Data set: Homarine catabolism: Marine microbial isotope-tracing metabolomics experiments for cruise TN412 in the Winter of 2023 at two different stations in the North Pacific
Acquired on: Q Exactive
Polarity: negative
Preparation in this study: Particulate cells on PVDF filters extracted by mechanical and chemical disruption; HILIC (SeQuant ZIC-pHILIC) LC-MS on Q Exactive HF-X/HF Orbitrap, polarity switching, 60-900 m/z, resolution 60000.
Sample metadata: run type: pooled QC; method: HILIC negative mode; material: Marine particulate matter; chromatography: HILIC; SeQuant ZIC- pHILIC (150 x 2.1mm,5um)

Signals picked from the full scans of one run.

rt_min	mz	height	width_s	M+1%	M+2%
7.84	140.965	3.8e5	4	-	-
7.84	67.029	3.8e5	4	-	-
7.84	184.062	3.6e5	4	-	-
7.84	225.089	3.6e5	5	-	-
7.84	144.056	3.5e5	4	-	-
7.84	180.957	3.2e5	4	-	-
7.84	161.046	3.1e5	4	-	-
7.84	94.040	3.1e5	4	-	-
7.84	119.024	3.1e5	5	-	-
7.84	117.020	2.9e5	5	-	-
7.84	158.046	2.9e5	5	-	-
7.84	98.024	2.8e5	5	-	-
7.84	84.019	2.8e5	4	-	-
7.84	198.078	2.8e5	4	-	-
7.84	125.035	2.7e5	6	-	-
7.84	246.930	2.7e5	6	-	-
7.84	76.987	2.6e5	6	-	-
7.84	69.008	2.5e5	5	-	-
7.84	187.062	2.5e5	4	-	-
7.84	116.024	2.5e5	4	-	-
7.84	111.019	2.4e5	6	-	-
7.84	151.062	2.4e5	4	-	-
7.84	137.035	2.4e5	4	-	-
7.84	96.987	2.4e5	4	-	-
7.84	146.035	2.4e5	4	-	-
7.84	160.051	2.3e5	4	-	-
7.84	174.078	2.3e5	5	-	-
7.84	216.089	2.2e5	5	-	-
7.84	190.073	2.2e5	4	-	-
7.84	178.061	2.2e5	6	-	-
7.84	201.078	2.1e5	4	-	-
7.84	173.046	2.1e5	4	-	-
7.84	164.046	2.0e5	4	-	-
7.84	152.046	2.0e5	4	-	-
7.84	137.046	2.0e5	5	-	-
7.84	165.077	1.8e5	4	-	-
7.84	98.035	1.8e5	4	-	-
7.84	113.034	1.8e5	4	-	-
7.84	127.050	1.7e5	4	-	-
7.84	185.083	1.7e5	4	-	-
7.84	96.008	1.7e5	4	-	-
7.84	188.057	1.7e5	5	-	-
7.84	139.050	1.6e5	4	-	-
7.84	191.093	1.6e5	5	-	-
7.84	140.046	1.6e5	5	-	-
7.84	164.082	1.6e5	22	-	-
7.84	174.067	1.6e5	6	-	-
7.84	72.992	1.5e5	6	-	-
7.84	203.093	1.5e5	4	-	-
7.84	210.078	1.5e5	4	-	-
7.84	119.048	1.5e5	5	-	-
7.84	188.093	1.4e5	5	-	-
7.84	199.073	1.4e5	6	-	-
7.84	94.029	1.4e5	5	-	-
7.84	138.030	1.4e5	6	-	-
7.84	193.073	1.4e5	5	-	-
7.84	156.942	1.4e5	5	-	-
7.84	176.082	1.3e5	5	-	-
7.84	119.035	1.3e5	5	-	-
7.84	123.019	1.3e5	6	-	-
7.84	149.082	1.3e5	3	-	-
7.84	143.035	1.3e5	5	-	-
7.84	191.057	1.2e5	5	-	-
7.84	150.030	1.2e5	4	-	-
7.84	147.030	1.2e5	4	-	-
7.84	110.024	1.2e5	5	-	-
7.84	204.089	1.1e5	4	-	-
7.84	158.071	1.1e5	4	-	-
7.84	100.039	1.1e5	6	-	-
7.84	243.100	1.1e5	5	-	-
7.84	79.029	1.1e5	6	-	-
7.84	211.073	1.0e5	6	-	-
7.84	200.057	1.0e5	4	-	-
7.84	115.050	1.0e5	5	-	-
7.84	95.060	1.0e5	5	-	-
7.84	85.040	9.8e4	5	-	-
7.84	151.050	9.4e4	6	-	-
7.84	230.105	9.4e4	4	-	-
7.84	87.008	9.0e4	6	-	-
7.84	142.040	8.8e4	12	-	-
7.84	169.051	8.8e4	8	-	-
7.84	176.046	8.5e4	4	-	-
7.84	135.019	8.1e4	5	-	-
7.84	99.055	7.6e4	9	-	-
7.84	237.089	7.3e4	5	-	-
7.84	182.047	7.1e4	5	-	-
7.84	100.003	6.7e4	4	-	-
7.84	303.903	5.9e4	15	-	-
7.84	185.046	5.8e4	8	-	-
7.85	61.036	6.3e4	22	-	-
7.90	214.080	1.3e5	45	-	-
7.94	140.977	1.7e5	4	-	-
7.94	546.824	1.1e5	5	-	-
7.94	61.005	7.5e4	6	-	-
7.94	114.935	5.9e4	15	-	-
7.94	337.906	5.3e4	21	-	-
7.94	123.849	4.9e4	16	-	-
7.94	108.032	4.9e4	11	-	-
8.02	135.067	5.7e5	4	-	-
8.02	246.930	5.0e5	4	-	-
8.02	90.009	5.0e5	10	-	-
8.02	175.062	4.8e5	8	-	-
8.02	90.970	4.7e5	4	-	-
8.02	140.965	4.6e5	4	-	-
8.02	173.083	4.3e5	5	-	-
8.02	146.071	4.2e5	8	-	-
8.02	162.066	4.1e5	8	-	-
8.02	144.056	4.1e5	9	-	-
8.02	200.094	3.8e5	4	-	-
8.02	172.062	3.7e5	4	-	-
8.02	189.078	3.7e5	7	-	-
8.02	179.057	3.7e5	5	-	-
8.02	225.089	3.6e5	4	-	-
8.02	156.942	3.1e5	4	-	-
8.02	184.967	2.8e5	4	-	-
8.02	268.925	2.7e5	5	-	-
8.02	140.977	2.6e5	4	-	-
8.02	119.024	2.6e5	7	-	-
8.02	134.071	2.6e5	9	-	-
8.02	145.983	2.6e5	4	-	-
8.02	160.062	2.4e5	4	-	-
8.02	184.062	2.3e5	5	-	-
8.02	202.073	2.3e5	7	-	-
8.02	506.833	2.2e5	4	-	-
8.02	108.039	2.2e5	4	-	-
8.02	190.073	2.1e5	8	-	-
8.02	201.078	2.1e5	5	-	-
8.02	173.046	2.0e5	8	-	-
8.02	185.083	2.0e5	9	-	-
8.02	158.046	1.9e5	6	-	-
8.02	213.089	1.9e5	5	-	-
8.02	216.089	1.8e5	9	-	-
8.02	135.055	1.8e5	9	-	-
8.02	174.067	1.7e5	6	-	-
8.02	203.093	1.7e5	5	-	-
8.02	178.062	1.6e5	5	-	-
8.02	151.062	1.6e5	7	-	-
8.02	164.046	1.5e5	8	-	-
8.02	223.074	1.5e5	5	-	-
8.02	104.024	1.5e5	9	-	-
8.02	94.040	1.5e5	3	-	-
8.02	188.093	1.5e5	6	-	-
8.02	255.100	1.5e5	7	-	-
8.02	176.082	1.5e5	5	-	-
8.02	200.057	1.4e5	4	-	-
8.02	158.071	1.4e5	5	-	-
8.02	215.105	1.4e5	9	-	-
8.02	183.067	1.4e5	10	-	-
8.02	148.062	1.3e5	7	-	-
8.02	237.089	1.3e5	4	-	-
8.02	143.035	1.3e5	4	-	-
8.02	188.057	1.3e5	9	-	-
8.02	109.051	1.2e5	4	-	-
8.02	239.105	1.2e5	4	-	-
8.02	199.073	1.2e5	4	-	-
8.02	166.061	1.2e5	27	-	-
8.02	192.088	1.2e5	5	-	-
8.02	199.062	1.2e5	5	-	-
8.02	227.105	1.1e5	4	-	-
8.02	149.082	1.1e5	11	-	-
8.02	112.039	1.1e5	5	-	-
8.02	211.073	1.1e5	5	-	-
8.02	155.035	1.1e5	6	-	-
8.02	241.084	1.0e5	5	-	-
8.02	96.959	9.8e4	8	-	-
8.02	123.067	9.7e4	7	-	-
8.02	243.100	9.7e4	5	-	-
8.02	147.055	9.6e4	7	-	-
8.02	224.094	9.4e4	5	-	-
8.02	158.035	9.3e4	5	-	-
8.02	205.073	9.2e4	4	-	-
8.02	232.084	8.8e4	5	-	-
8.02	146.046	8.8e4	5	-	-
8.02	218.105	8.4e4	5	-	-
8.02	217.084	8.0e4	5	-	-
8.02	112.051	7.8e4	4	-	-
8.02	139.062	7.6e4	6	-	-
8.02	230.105	6.9e4	28	-	-
8.02	154.061	6.8e4	6	-	-
8.02	176.046	6.8e4	8	-	-
8.02	151.050	6.7e4	15	-	-
8.02	110.071	6.6e4	5	-	-
8.02	149.035	6.1e4	4	-	-
8.02	242.104	6.0e4	7	-	-
8.02	176.093	5.7e4	9	-	-
8.02	93.018	5.5e4	18	-	-
8.02	187.073	5.5e4	6	-	-
8.02	203.057	5.4e4	10	-	-
8.02	170.047	5.4e4	8	-	-
8.02	119.035	5.3e4	10	-	-
8.02	230.068	5.3e4	8	-	-
8.02	180.077	5.0e4	12	-	-
8.02	239.140	4.9e4	43	-	-
8.02	267.100	4.8e4	5	-	-
8.03	116.071	2.6e5	14	-	-
8.03	110.024	9.3e4	10	-	-
8.03	176.057	5.6e4	20	-	-
8.05	152.046	1.1e5	18	-	-
8.06	76.987	2.4e5	8	-	-
8.06	84.019	1.5e5	9	-	-
8.06	93.045	5.4e4	30	-	-
8.08	110.035	3.9e5	10	-	-
8.08	111.055	3.1e5	9	-	-
8.08	83.043	5.2e4	7	-	-
8.08	115.014	5.0e4	14	-	-
8.08	85.040	4.9e4	24	-	-
8.09	178.071	3.0e5	15	-	-
8.09	99.019	2.1e5	11	-	-
8.09	130.086	1.3e5	15	-	-
8.09	137.071	6.3e4	12	-	-
8.09	211.912	5.0e4	11	-	-
8.17	213.074	1.4e5	9	-	-
8.19	129.031	5.1e4	25	-	-
8.22	150.016	9.9e4	14	-	-
8.22	132.019	5.1e4	25	-	-
8.24	79.956	2.1e5	22	-	-
8.24	252.938	8.4e4	14	-	-
8.24	186.965	7.8e4	18	-	-
8.24	61.027	7.5e4	33	-	-
8.25	140.965	3.1e5	4	-	-
8.25	225.089	2.0e5	4	-	-
8.25	200.094	2.0e5	4	-	-
8.25	179.057	2.0e5	5	-	-
8.25	180.958	1.9e5	5	-	-
8.25	106.980	1.8e5	19	-	-
8.25	145.983	1.7e5	4	-	-
8.25	184.967	1.7e5	4	-	-
8.25	156.942	1.5e5	5	-	-
8.25	140.977	1.4e5	4	-	-
8.25	246.930	1.4e5	4	-	-
8.25	94.040	1.2e5	4	-	-
8.25	72.992	8.0e4	15	-	-
8.25	122.975	6.1e4	20	-	-
8.25	134.048	5.4e4	10	-	-
8.25	149.054	5.3e4	14	-	-
8.25	97.003	5.1e4	23	-	-
8.25	303.903	4.9e4	8	-	-
8.27	144.957	7.8e4	21	-	-
8.27	99.055	5.6e4	14	-	-
8.27	103.039	5.2e4	13	-	-
8.28	146.972	1.2e5	21	-	-
8.28	162.041	1.1e5	19	-	-
8.28	292.930	6.1e4	20	-	-
8.30	126.995	8.7e4	20	-	-
8.30	209.968	6.9e4	18	-	-
8.30	135.019	6.7e4	14	-	-
8.31	187.073	5.3e4	17	-	-
8.33	61.017	4.2e5	5	-	-
8.33	114.019	1.5e5	25	-	-
8.35	69.008	1.9e5	16	-	-
8.35	61.003	7.7e4	15	-	-
8.35	73.016	7.5e4	14	-	-
8.35	116.034	5.4e4	35	-	-
8.38	139.016	2.4e5	10	-	-
8.38	267.074	1.4e5	12	-	-
8.38	107.037	9.7e4	20	-	-
8.38	125.990	7.2e4	22	-	-
8.38	155.035	6.8e4	13	-	-
8.41	61.017	2.7e5	8	-	-
8.41	109.005	6.0e4	10	-	-
8.42	117.927	4.9e4	11	-	-
8.44	358.902	5.5e4	20	-	-
8.53	77.968	5.3e4	20	-	-
8.55	147.067	5.6e5	6	-	-
8.55	175.062	5.1e5	4	-	-
8.55	180.957	4.7e5	4	-	-
8.55	186.078	4.0e5	6	10	-
8.55	119.024	3.6e5	4	-	-
8.55	440.861	3.6e5	4	-	-
8.55	173.082	3.5e5	5	-	-
8.55	177.078	3.3e5	5	-	-
8.55	246.930	3.2e5	5	-	-
8.55	121.040	3.0e5	5	-	-
8.55	268.925	3.0e5	4	-	-
8.55	198.078	2.9e5	5	-	-
8.55	172.062	2.8e5	6	-	-
8.55	149.046	2.4e5	6	-	-
8.55	200.094	2.4e5	4	-	-
8.55	93.008	2.4e5	7	-	-
8.55	116.024	2.3e5	17	-	-
8.55	312.902	2.3e5	5	-	-
8.55	161.046	2.2e5	6	-	-
8.55	187.062	2.1e5	6	-	-
8.55	202.073	2.1e5	4	-	-
8.55	89.013	2.0e5	6	-	-
8.55	506.832	1.9e5	4	-	-
8.55	185.083	1.8e5	6	-	-
8.55	161.082	1.8e5	6	-	-
8.55	146.035	1.8e5	6	-	-
8.55	135.055	1.7e5	5	-	-
8.55	133.059	1.7e5	7	-	-
8.55	179.057	1.7e5	4	-	-
8.55	108.039	1.7e5	5	-	-
8.55	156.942	1.6e5	4	-	-
8.55	158.071	1.5e5	5	-	-
8.55	158.046	1.5e5	5	-	-
8.55	191.093	1.5e5	5	-	-
8.55	201.078	1.5e5	6	-	-
8.55	228.089	1.5e5	4	-	-
8.55	347.886	1.4e5	16	-	-
8.55	160.062	1.4e5	4	-	-
8.55	336.889	1.4e5	5	-	-
8.55	178.062	1.4e5	4	-	-
8.55	174.066	1.3e5	4	-	-
8.55	367.882	1.3e5	13	-	-
8.55	418.866	1.3e5	5	-	-
8.55	210.078	1.2e5	5	-	-
8.55	156.056	1.2e5	6	-	-
8.55	117.020	1.2e5	5	-	-
8.55	612.798	1.2e5	6	-	-
8.55	204.088	1.2e5	4	-	-
8.55	352.894	1.1e5	5	-	-
8.55	142.040	1.0e5	6	-	-
8.55	191.057	1.0e5	4	-	-
8.55	188.057	1.0e5	5	-	-
8.55	205.073	9.9e4	6	-	-
8.55	203.093	9.8e4	7	-	-
8.55	166.061	9.1e4	5	-	-
8.55	241.084	8.6e4	7	-	-
8.55	155.035	8.3e4	6	-	-
8.55	211.073	8.2e4	4	-	-
8.55	255.100	8.0e4	5	-	-
8.55	217.073	7.8e4	6	-	-
8.55	227.105	7.4e4	8	-	-
8.55	242.105	7.3e4	4	-	-
8.55	218.105	6.4e4	21	-	-
8.55	172.051	6.3e4	8	-	-
8.55	199.062	5.6e4	17	-	-
8.55	139.061	5.6e4	10	-	-
8.55	137.071	5.1e4	16	-	-
8.55	180.077	5.1e4	14	-	-
8.55	152.082	4.9e4	5	-	-
8.56	76.003	1.3e5	15	-	-
8.61	61.017	2.6e5	5	-	-
8.62	76.969	5.1e5	307	-	-
8.62	61.002	1.1e5	8	-	-
8.65	442.853	6.4e4	5	-	-
8.67	146.965	8.8e4	62	-	-
8.70	95.979	2.1e5	340	-	-
8.70	96.969	6.2e4	55	-	-
8.73	66.008	5.6e5	5	-	-
8.73	175.062	5.6e5	4	-	-
8.73	180.957	5.4e5	4	-	-
8.73	200.094	3.9e5	5	-	-
8.73	144.056	3.9e5	4	-	-
8.73	140.965	3.8e5	4	-	-
8.73	119.024	3.7e5	4	-	-
8.73	156.942	3.6e5	4	-	-
8.73	179.057	3.4e5	6	-	-
8.73	246.930	3.4e5	4	-	-
8.73	108.019	3.1e5	7	-	-
8.73	202.073	2.8e5	4	-	-
8.73	160.051	2.6e5	4	-	-
8.73	225.089	2.4e5	4	-	-
8.73	160.062	2.3e5	4	-	-
8.73	184.062	2.1e5	4	-	-
8.73	178.061	1.9e5	5	-	-
8.73	158.072	1.8e5	5	-	-
8.73	174.078	1.7e5	6	-	-
8.73	183.067	1.7e5	4	-	-
8.73	210.078	1.7e5	4	-	-
8.73	158.046	1.7e5	5	-	-
8.73	174.066	1.6e5	4	-	-
8.73	117.020	1.6e5	5	-	-
8.73	312.902	1.6e5	4	-	-
8.73	151.062	1.6e5	6	-	-
8.73	169.051	1.5e5	6	-	-
8.73	94.040	1.5e5	4	-	-
8.73	104.024	1.4e5	17	-	-
8.73	199.073	1.3e5	11	-	-
8.73	196.062	1.3e5	13	-	-
8.73	188.057	1.2e5	5	-	-
8.73	137.046	1.1e5	7	-	-
8.73	211.073	1.1e5	5	-	-
8.73	117.045	1.1e5	4	-	-
8.73	158.035	1.0e5	5	-	-
8.73	151.050	1.0e5	18	-	-
8.73	159.030	9.5e4	5	-	-
8.73	303.903	9.2e4	11	-	-
8.73	389.871	8.4e4	20	-	-
8.73	242.104	8.4e4	18	-	-
8.73	182.046	8.1e4	5	-	-
8.73	146.045	7.6e4	15	-	-
8.73	134.054	7.4e4	5	-	-
8.73	110.024	7.2e4	16	-	-
8.73	193.073	6.8e4	16	-	-
8.73	164.065	6.6e4	23	-	-
8.73	132.019	5.2e4	6	-	-
8.73	378.874	4.9e4	12	-	-
8.76	121.028	9.6e4	30	-	-
8.76	409.867	7.0e4	35	-	-
8.78	210.059	1.9e5	16	-	-
8.78	63.999	9.2e4	39	-	-
8.78	93.019	7.3e4	11	-	-
8.78	212.132	4.9e4	42	-	-
8.81	226.054	1.1e5	36	-	-
8.82	170.996	8.3e4	96	-	-
8.82	180.052	8.1e4	17	-	-
8.82	68.024	7.5e4	20	-	-
8.82	112.998	7.3e4	15	-	-
